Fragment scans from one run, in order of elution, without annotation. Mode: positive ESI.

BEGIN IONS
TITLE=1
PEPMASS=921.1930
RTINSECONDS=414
921.1870 100
912.3275 2
898.9493 2
896.8533 2
888.9384 2
878.5130 2
876.3149 2
853.1995 3
748.3340 3
707.1034 5
705.2935 2
663.9451 2
663.4194 1
655.6578 2
590.3838 1
585.1862 2
559.1464 2
535.2556 2
508.0138 3
492.7607 4
491.2184 1
491.0696 6
490.1023 1
481.2634 2
475.0936 2
469.3758 2
466.2560 2
453.1087 3
447.1968 3
393.3926 3
330.0679 3
287.1370 1
260.0172 1
221.1379 2
183.1797 2
163.0647 1
END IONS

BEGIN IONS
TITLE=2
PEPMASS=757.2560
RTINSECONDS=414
757.2454 4
624.1633 2
454.1179 20
453.1159 100
328.1448 6
327.1413 65
243.1700 2
END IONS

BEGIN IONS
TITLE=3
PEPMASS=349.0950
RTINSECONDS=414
317.8239 19
309.1671 9
290.1078 12
289.1165 41
289.1022 89
267.1877 13
267.1215 19
263.1512 11
258.1878 12
257.1051 9
251.1103 10
250.1000 9
239.1331 10
233.0571 30
223.1541 9
221.1062 18
219.1015 11
215.0236 21
213.1372 21
208.1735 12
207.0953 12
204.9825 15
202.0977 12
189.0825 10
189.0605 31
189.0502 39
185.1079 14
172.9825 12
167.0854 10
167.0759 20
159.1264 13
158.9653 83
149.0182 11
119.0466 100
119.0408 51
114.0927 10
END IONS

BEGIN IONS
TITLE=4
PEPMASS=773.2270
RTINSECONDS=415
773.2339 81
751.3963 2
737.2391 6
733.1643 3
728.3282 4
727.2678 2
713.2286 5
711.2364 3
692.7136 3
657.2950 3
656.1409 2
655.1542 6
640.1610 2
640.1326 14
639.1685 8
639.1348 56
627.1760 3
613.1830 4
612.2912 3
576.7192 4
567.6504 3
553.6827 3
553.6473 3
543.3376 2
541.0537 4
520.2634 3
486.7667 3
470.0975 5
470.0758 19
469.0819 100
464.2407 3
453.1134 5
411.0394 7
411.0239 4
352.9970 4
160.9868 2
END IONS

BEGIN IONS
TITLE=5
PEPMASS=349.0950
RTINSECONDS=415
322.9280 5
309.2115 9
308.1308 6
290.1086 11
289.2022 6
289.1904 9
289.1044 100
277.1629 9
268.1269 6
263.1366 6
251.2111 6
247.0958 15
245.1510 7
241.2001 6
233.0266 8
229.0399 6
215.0422 9
212.1009 10
211.0431 8
209.0927 8
205.9876 7
204.9877 8
194.0959 6
191.0749 6
189.0575 22
189.0478 38
181.0676 9
176.9805 9
171.0856 8
167.0834 11
158.9720 20
137.0679 7
124.9603 9
119.0485 14
119.0429 42
119.0376 14
END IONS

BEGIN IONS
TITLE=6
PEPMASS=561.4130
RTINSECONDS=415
554.2886 84
544.3068 45
525.3817 71
523.2701 45
497.3168 65
482.2466 45
480.0446 88
479.7042 67
479.2279 69
471.1824 41
469.2425 81
445.2626 47
435.1836 59
424.2124 91
416.0335 62
409.6775 69
407.0237 52
378.2000 50
362.2121 47
359.0785 52
351.0952 48
344.1403 41
331.1534 59
314.1432 59
311.9688 78
306.6682 83
303.1826 100
301.1826 47
279.1781 45
265.2000 43
265.1120 43
259.2214 45
238.0569 48
218.1606 81
185.0882 67
128.0816 41
END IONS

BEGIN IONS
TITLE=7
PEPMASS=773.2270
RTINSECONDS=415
773.2336 86
765.3210 2
755.3734 3
755.2200 5
750.3500 4
711.2428 6
665.4603 4
640.1498 10
639.1359 58
627.1687 2
612.3051 3
532.3029 2
500.1681 2
470.0901 19
469.0823 100
440.4956 2
411.0381 10
401.2054 2
353.0078 4
352.9914 2
329.1471 2
END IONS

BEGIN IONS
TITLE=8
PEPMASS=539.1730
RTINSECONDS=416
522.2685 12
509.6923 14
509.1499 21
453.1053 19
437.3041 19
436.7246 16
434.7041 13
434.0818 13
429.2682 11
395.0609 18
372.2038 10
353.0938 12
343.1151 11
337.0142 15
311.2658 12
297.1024 13
296.1010 59
291.9650 11
275.0930 29
275.0777 24
268.0741 100
265.1051 32
247.0539 16
246.0781 39
240.0370 92
218.0311 15
217.0574 14
212.0187 13
212.0063 54
207.0764 27
207.0684 88
151.0867 10
149.0285 36
149.0205 26
145.0089 11
100.1124 12
END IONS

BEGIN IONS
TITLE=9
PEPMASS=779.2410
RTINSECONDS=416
717.3977 3
476.1064 18
475.0977 100
350.1189 4
349.1225 66
END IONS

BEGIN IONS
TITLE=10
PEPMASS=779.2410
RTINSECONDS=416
779.2354 8
761.3038 2
743.3800 2
701.2043 3
661.1945 3
600.1448 3
476.1029 16
475.0958 100
350.1318 9
349.1286 87
233.0453 2
207.0759 2
189.0549 4
133.0916 5
END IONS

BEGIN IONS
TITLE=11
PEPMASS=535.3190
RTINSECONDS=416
518.3347 24
508.3015 24
499.3006 25
493.2688 50
492.7171 44
476.1882 23
475.1557 25
473.8942 24
473.3275 27
454.1074 100
436.2068 28
434.2164 23
420.2108 56
416.2244 27
406.1889 23
392.3049 25
392.0132 52
390.9503 26
370.2057 23
368.0766 23
335.1772 30
331.1338 41
323.2317 30
320.6933 25
311.1166 28
303.1708 48
302.2732 24
299.1355 37
265.1155 77
265.1009 40
237.1053 29
225.0746 25
197.0510 29
136.0514 32
121.1045 45
114.0912 37
END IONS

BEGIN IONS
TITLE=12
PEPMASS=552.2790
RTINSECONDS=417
543.8083 40
543.7950 65
534.1659 42
530.2585 33
524.2747 82
523.7849 48
523.7628 76
523.2975 70
523.2716 100
520.2990 85
508.2827 42
487.3730 35
471.2238 55
470.1133 65
423.2589 35
423.2438 38
405.2053 64
391.1839 33
380.1332 58
373.3703 36
354.0082 56
309.1803 35
285.1003 75
275.1208 40
255.1659 39
229.1637 33
227.2209 46
208.0668 85
195.1234 39
148.1134 33
141.0928 45
125.0638 52
112.1077 46
109.1050 61
100.1188 71
99.0529 57
END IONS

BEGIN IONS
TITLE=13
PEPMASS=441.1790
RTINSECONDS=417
424.2021 40
423.2369 91
405.2896 33
395.0640 27
365.0751 25
359.2823 29
345.0651 29
338.0384 36
337.0238 40
333.2596 41
330.1538 30
318.9681 42
290.1225 67
278.1239 43
270.1158 100
269.1519 38
265.2153 39
264.0902 55
260.1805 24
245.1980 64
241.0198 33
217.2018 41
208.9824 27
207.0619 100
203.0839 29
198.1534 30
195.0654 30
186.1598 32
184.9910 34
175.0761 29
173.1410 27
172.1324 41
152.1430 24
112.0809 24
95.0882 50
73.0377 58
END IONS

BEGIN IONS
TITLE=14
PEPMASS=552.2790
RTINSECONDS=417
543.7830 46
543.3236 57
543.2986 37
529.2619 34
523.2834 58
510.1538 33
509.1814 33
506.3202 59
490.3394 41
480.2944 38
475.2534 46
475.2263 36
469.0785 61
450.7620 36
436.2662 43
423.7710 36
396.3176 39
351.1707 63
338.2880 34
325.9934 96
309.2231 41
295.1046 33
275.1626 53
267.1161 39
266.1013 74
238.2280 100
197.1366 66
186.1305 49
183.1546 37
171.1184 75
157.0909 42
153.0930 33
143.1136 54
115.0872 43
END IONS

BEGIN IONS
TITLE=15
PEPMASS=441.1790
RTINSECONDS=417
424.2501 71
424.2252 66
401.2653 46
401.2029 45
400.2203 35
397.2047 52
393.2220 43
386.1510 50
384.0275 40
382.1837 55
379.2041 39
361.2327 43
361.1878 45
360.1644 41
355.1748 33
355.1600 78
355.0889 70
337.0871 43
337.0214 50
326.2872 41
326.0133 33
299.2449 48
297.1200 44
276.1565 33
270.1467 70
243.0302 45
217.0873 56
195.1295 34
182.1614 72
178.9513 60
152.1102 35
152.0643 34
149.0349 100
149.0249 32
136.9742 52
121.0355 34
END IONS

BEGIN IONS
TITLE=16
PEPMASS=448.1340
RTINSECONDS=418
431.2798 2
430.2332 2
414.1246 2
413.1307 10
413.1130 5
389.1945 2
377.2456 2
358.1303 3
356.0858 6
355.0892 28
355.0724 11
320.1225 2
297.0411 24
273.1120 2
270.1591 3
266.1188 3
265.1144 7
265.1027 9
249.1306 3
225.2085 5
225.1976 19
208.0673 11
207.0648 100
189.0568 4
150.0243 3
149.0246 73
121.0357 3
121.0286 3
END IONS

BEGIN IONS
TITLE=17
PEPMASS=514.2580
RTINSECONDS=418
478.2484 96
475.1096 100
475.0983 39
474.0147 55
473.2522 73
469.2414 50
460.1253 44
425.2374 45
417.3033 42
414.2704 64
413.0735 39
393.1135 67
386.8796 96
385.1569 41
383.2122 50
377.1335 41
367.2281 45
366.6634 39
353.0092 70
339.0194 93
318.1747 38
284.2293 53
277.0734 50
239.0496 80
238.1362 59
196.1389 38
195.1481 71
191.1085 56
191.0658 39
157.1058 44
127.0728 41
125.0617 38
124.0769 39
112.1094 76
95.0916 83
END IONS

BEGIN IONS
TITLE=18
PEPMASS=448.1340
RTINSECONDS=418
413.1336 3
413.1201 2
407.2054 4
383.3141 3
375.7638 8
366.2245 7
361.2034 3
356.0933 5
355.0805 37
353.2015 4
348.1686 3
344.1543 5
331.6681 4
328.1176 2
322.2151 3
321.2379 2
306.2053 3
297.0403 12
266.1114 4
265.1091 33
237.2054 3
226.2611 3
225.1957 100
224.1694 3
224.0712 2
210.1450 3
208.0691 7
207.0656 62
190.0607 2
188.1149 3
177.9998 2
151.1055 3
150.0288 7
149.0228 52
121.0282 3
100.1071 4
END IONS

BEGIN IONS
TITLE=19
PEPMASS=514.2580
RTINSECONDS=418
514.2592 100
496.2874 10
475.1134 23
474.2127 15
473.0150 12
433.2493 10
409.0047 9
400.2662 12
381.0949 9
373.2427 10
372.2510 9
359.0108 9
358.3394 9
353.0034 11
345.1284 10
344.1115 24
335.1137 11
323.2016 9
320.1669 10
289.2249 10
273.1364 13
264.0948 14
253.1053 10
229.0909 10
227.1153 9
225.2390 12
218.1562 10
213.1215 24
206.0518 9
204.9798 9
202.0493 11
189.0990 11
125.1017 9
114.0908 12
105.0358 9
99.0383 15
END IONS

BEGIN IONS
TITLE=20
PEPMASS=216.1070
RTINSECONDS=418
175.0132 4
169.0137 2
159.1083 2
138.0774 2
135.0603 2
135.0516 2
134.0692 20
134.0597 100
116.0604 4
116.0498 34
109.1138 3
109.1039 2
107.0898 2
107.0834 2
105.0648 2
95.0897 3
91.0551 3
END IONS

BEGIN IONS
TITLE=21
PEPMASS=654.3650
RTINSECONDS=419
646.4498 15
637.7092 15
631.1844 18
626.3755 23
611.3702 19
610.4138 37
610.1921 14
601.4202 16
596.3144 47
595.3109 31
569.2700 17
568.3159 60
568.1876 15
567.3813 17
567.3226 58
567.3047 100
566.2275 15
552.0870 24
544.3074 31
520.2864 24
509.2674 15
500.2674 22
494.2792 17
480.0314 24
433.8552 29
410.1794 21
394.2147 15
366.1698 16
357.9742 16
256.0677 15
203.0674 18
184.0701 15
181.0635 24
171.0610 16
END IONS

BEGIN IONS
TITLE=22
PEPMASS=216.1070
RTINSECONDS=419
188.0303 4
176.0541 4
170.1053 3
165.0592 3
159.1247 6
157.0083 3
143.0906 3
135.0629 3
134.0604 100
133.9262 3
119.0845 2
117.0563 2
117.0510 5
116.0543 14
116.0461 24
105.0743 3
91.0547 5
51.0274 3
END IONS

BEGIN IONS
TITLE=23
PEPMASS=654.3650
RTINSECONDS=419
646.7018 97
638.3036 30
636.1990 33
614.2134 35
614.1021 55
613.3643 27
610.3088 32
609.2838 28
605.3618 100
594.2248 29
584.2629 26
567.3297 49
561.2194 39
553.7616 53
552.3345 32
535.4561 32
533.7775 27
513.3221 35
505.7794 41
482.2429 26
465.2845 29
446.1502 32
443.1678 30
398.7786 61
380.1725 26
302.8712 30
300.1916 32
203.1201 39
195.0820 55
174.0472 26
169.0550 32
156.1403 28
155.1274 26
107.0863 26
END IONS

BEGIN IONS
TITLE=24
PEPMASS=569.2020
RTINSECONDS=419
564.4540 4
537.1976 6
529.1448 64
529.1179 40
499.3124 6
496.2519 10
489.3706 6
486.9727 5
479.1969 4
443.7507 7
407.0218 5
389.0197 8
363.1444 4
346.1396 12
345.1422 100
320.1588 4
313.0960 4
267.1152 4
248.0748 4
247.0730 26
247.0573 4
246.0924 8
207.0741 9
END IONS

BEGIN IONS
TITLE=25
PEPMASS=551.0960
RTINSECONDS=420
543.3062 9
534.3484 6
530.2452 9
523.2725 10
507.3326 6
505.2443 9
502.0393 6
477.8682 7
464.2074 6
452.1734 6
450.5109 11
443.7018 7
435.3436 12
431.1402 6
398.1457 6
386.2248 7
378.3131 6
367.1859 6
363.1088 6
355.1389 9
325.1927 8
317.6944 13
286.1391 6
259.1121 11
237.1586 7
230.0632 7
230.0527 14
229.0657 17
229.0467 100
208.0765 9
207.0682 27
207.0586 11
171.0032 10
154.0507 6
149.0283 32
113.1148 6
END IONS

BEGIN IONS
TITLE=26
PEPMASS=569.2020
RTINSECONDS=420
537.2091 7
529.5227 4
529.2571 3
529.1343 51
525.2325 10
511.8513 3
507.2875 5
497.1818 5
487.2871 5
450.2528 4
413.7627 4
381.2900 5
379.2603 3
356.2328 8
355.0769 4
346.1450 17
345.1427 100
323.1287 5
297.8815 4
283.1518 10
268.1188 6
247.0845 5
247.0663 27
239.1347 5
219.1146 5
203.0860 4
183.0674 4
104.0564 3
END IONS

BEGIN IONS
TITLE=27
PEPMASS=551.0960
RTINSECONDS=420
543.2932 15
542.3558 6
534.3726 6
534.2109 6
493.1617 9
487.1379 12
416.0444 8
411.9471 7
411.0653 10
411.0307 11
400.1751 8
379.0698 6
370.6927 7
369.1974 6
363.2515 6
352.1902 8
332.8586 9
327.1525 10
302.0913 8
286.1113 7
271.1539 6
269.0889 6
261.1791 17
229.0492 100
207.0735 22
207.0635 17
202.1021 7
188.0406 9
177.0531 17
171.0060 12
149.0219 10
143.0965 12
113.0618 10
END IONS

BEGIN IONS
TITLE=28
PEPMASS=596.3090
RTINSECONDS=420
591.3245 79
587.8222 31
587.3347 59
579.3094 31
567.7975 34
567.3030 38
555.1355 34
543.3908 31
539.1719 28
532.2066 31
512.2054 28
508.2235 27
491.2682 33
483.2811 62
479.1551 55
476.1372 37
466.3653 62
417.0916 28
415.2090 28
384.0182 31
380.1833 32
364.8998 38
355.2151 28
323.2405 28
306.1264 33
293.1899 32
290.1126 28
284.1226 31
272.0692 42
265.1074 37
231.0675 36
202.1308 27
176.1494 27
162.0976 100
133.0827 35
131.1021 55
END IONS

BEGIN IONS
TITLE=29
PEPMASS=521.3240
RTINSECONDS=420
504.3390 23
499.7510 24
492.7153 47
487.8046 21
486.3401 20
479.2705 42
476.2873 29
464.3444 29
461.2705 21
446.8482 65
437.2252 27
431.1314 20
422.1646 100
404.1860 22
403.2140 33
395.1168 20
382.1262 20
376.0901 25
363.1674 33
362.2902 23
343.2339 35
336.1693 25
330.1491 24
301.0912 21
265.1040 34
255.0462 24
248.2365 42
243.9862 21
229.0517 33
195.8286 25
152.1151 22
143.0620 29
141.0873 24
128.0696 21
109.0946 20
END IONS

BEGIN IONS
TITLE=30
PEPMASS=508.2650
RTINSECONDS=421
492.1310 27
467.2617 39
467.2044 69
464.2190 25
452.0755 41
448.2392 69
447.2574 28
427.2303 30
411.0845 25
410.2516 26
409.1400 23
394.2387 50
382.0100 24
381.2787 32
355.2091 33
348.2159 100
346.1515 33
325.2052 26
299.1671 25
299.1518 31
292.1814 32
264.1538 75
261.1255 27
240.0424 23
221.1052 31
218.1334 40
216.1869 21
204.0932 21
187.1204 31
185.0638 22
178.1323 34
171.1215 22
164.0775 31
149.0331 24
117.0579 24
89.0661 35
END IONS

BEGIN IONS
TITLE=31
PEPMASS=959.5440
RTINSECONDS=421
959.5373 100
952.0675 1
943.5450 2
942.3373 1
939.9601 1
932.9283 1
924.1584 1
918.2353 2
908.0842 1
888.3576 1
884.3748 2
836.8199 1
831.8687 1
830.3237 1
809.3246 1
786.6687 1
770.3295 1
757.5264 2
752.9294 1
733.3787 1
729.9569 1
722.2528 1
663.9212 1
660.2169 1
640.8866 1
629.1735 2
616.3997 1
615.3961 2
589.8969 1
582.3738 1
524.1729 1
496.2323 1
441.3738 1
419.1168 1
222.1800 1
163.0602 1
END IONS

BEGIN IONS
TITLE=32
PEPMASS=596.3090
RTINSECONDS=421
587.3181 47
578.6429 30
568.3105 32
567.2996 100
560.0788 31
559.9127 31
553.1832 45
542.5534 54
525.3093 30
520.2981 43
487.2735 45
483.2623 32
482.9812 55
481.2819 44
480.1035 70
432.1853 32
417.3592 39
361.1270 33
357.1351 47
339.0741 49
332.2353 33
326.2332 37
295.1282 49
277.1657 36
265.7685 36
258.0393 31
252.1861 32
215.1475 61
189.1676 31
153.0497 45
145.0517 38
133.0882 56
112.1123 47
END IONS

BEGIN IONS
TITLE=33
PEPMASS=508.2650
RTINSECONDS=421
492.2007 37
473.2767 50
452.2317 50
451.1930 47
428.2194 33
415.2531 40
389.2570 33
386.9424 29
373.6904 33
365.0824 51
339.1385 44
339.1093 36
338.7143 35
336.2900 71
335.2308 64
329.1226 34
307.1074 35
292.2003 100
292.1822 42
278.1759 68
272.9653 39
264.1475 44
261.1043 29
239.1438 29
229.1287 38
219.0847 43
196.0408 37
193.0527 30
171.1037 35
149.0323 42
128.0651 30
99.0499 38
END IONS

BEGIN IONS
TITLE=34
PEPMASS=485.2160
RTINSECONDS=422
449.7937 9
444.1482 24
441.2445 14
425.1919 13
394.1031 11
367.1596 20
336.1202 9
324.1829 13
318.1225 10
316.1360 11
305.1631 17
303.0850 10
292.1579 16
288.1349 9
283.1629 12
270.1424 8
252.2020 20
243.0849 15
242.1767 10
224.1657 12
223.1381 11
207.0639 100
205.1116 9
179.1354 10
152.1037 60
149.0281 24
149.0177 13
147.0873 13
145.0102 13
144.0726 10
142.9391 9
138.0976 20
124.1212 12
107.0880 13
93.0725 18
66.9349 8
END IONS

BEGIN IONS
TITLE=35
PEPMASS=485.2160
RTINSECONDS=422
485.2228 100
445.1550 4
440.2868 7
439.2291 6
413.2176 5
409.1795 6
408.2664 8
402.1274 7
370.8840 5
370.2135 6
355.7176 5
342.2670 12
341.1464 4
333.1744 4
329.1025 4
252.2003 10
245.1385 5
225.1166 5
224.1613 6
207.0700 62
207.0589 11
197.0836 4
187.1444 7
185.0845 5
152.1155 17
152.1064 10
150.0399 5
149.1037 4
149.0285 16
149.0194 9
147.0784 9
144.0804 9
140.1450 5
125.0616 10
121.0672 22
83.0170 7
END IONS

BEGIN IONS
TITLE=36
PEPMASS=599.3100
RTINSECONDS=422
599.3120 100
591.3101 29
581.2931 19
581.2397 14
580.2147 11
577.3451 12
568.1072 13
556.2850 13
546.4911 11
528.3668 13
519.0360 12
518.2816 13
492.4084 14
471.9771 14
452.3500 21
433.7204 11
425.1613 14
411.1406 12
410.0327 12
398.3348 11
393.1270 18
367.1733 13
325.1843 11
311.1554 12
301.1831 39
299.1079 14
295.1295 15
281.0510 20
278.1126 11
263.1398 13
261.1059 11
236.1438 11
194.0895 11
114.0952 11
112.0495 11
END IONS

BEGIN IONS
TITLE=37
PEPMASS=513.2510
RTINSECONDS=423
486.2690 37
478.2827 49
472.2770 36
467.2722 84
462.7379 95
453.1645 40
450.6642 43
431.2520 29
431.2112 33
429.7189 31
415.2533 33
411.1819 29
401.6780 39
390.1902 29
368.1798 48
343.7370 33
343.1731 100
341.4210 32
326.2661 30
319.1961 38
315.1942 30
296.7577 29
285.1230 36
282.1346 44
269.1999 55
237.1474 29
236.2043 33
231.0549 33
193.1160 49
175.0825 29
160.1081 30
112.1192 36
112.1128 30
END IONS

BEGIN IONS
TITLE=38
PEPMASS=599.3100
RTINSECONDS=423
599.3150 100
584.1439 8
582.4149 6
577.3287 6
570.3019 4
555.2614 3
553.2589 6
521.1752 4
501.5970 4
495.6804 14
479.2539 6
475.9842 3
436.1954 6
423.3528 4
419.1984 5
411.1523 5
408.8738 4
403.7016 3
400.0601 4
371.2418 4
367.0462 7
303.2526 5
301.0219 4
298.1999 4
274.2543 4
260.2144 6
227.1761 3
227.0687 8
207.1045 6
191.1070 5
163.0043 6
149.0231 5
121.1108 8
95.0812 3
END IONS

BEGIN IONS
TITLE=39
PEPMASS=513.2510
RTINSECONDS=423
496.4985 39
495.2503 62
475.2181 100
472.2011 68
470.2169 43
415.1634 75
414.2460 72
379.2032 46
372.1468 86
353.1088 75
348.8421 41
339.1634 45
325.7298 35
307.1627 38
296.1442 57
289.1046 43
266.1493 42
223.1582 93
218.1665 36
217.1180 42
155.1039 48
112.0394 35
107.0894 80
103.0697 39
89.0642 58
82.0237 46
END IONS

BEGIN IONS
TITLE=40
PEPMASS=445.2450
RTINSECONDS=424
307.2734 16
241.2366 10
240.2329 100
207.0524 2
206.0464 64
END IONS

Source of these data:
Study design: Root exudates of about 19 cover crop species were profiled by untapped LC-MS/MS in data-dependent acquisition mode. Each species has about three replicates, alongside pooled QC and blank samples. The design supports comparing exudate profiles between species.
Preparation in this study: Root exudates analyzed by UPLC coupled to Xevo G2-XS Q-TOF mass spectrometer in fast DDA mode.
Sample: run type: pooled QC
Project: CoverCrop RootExudates LCMS/MS DDA
Repository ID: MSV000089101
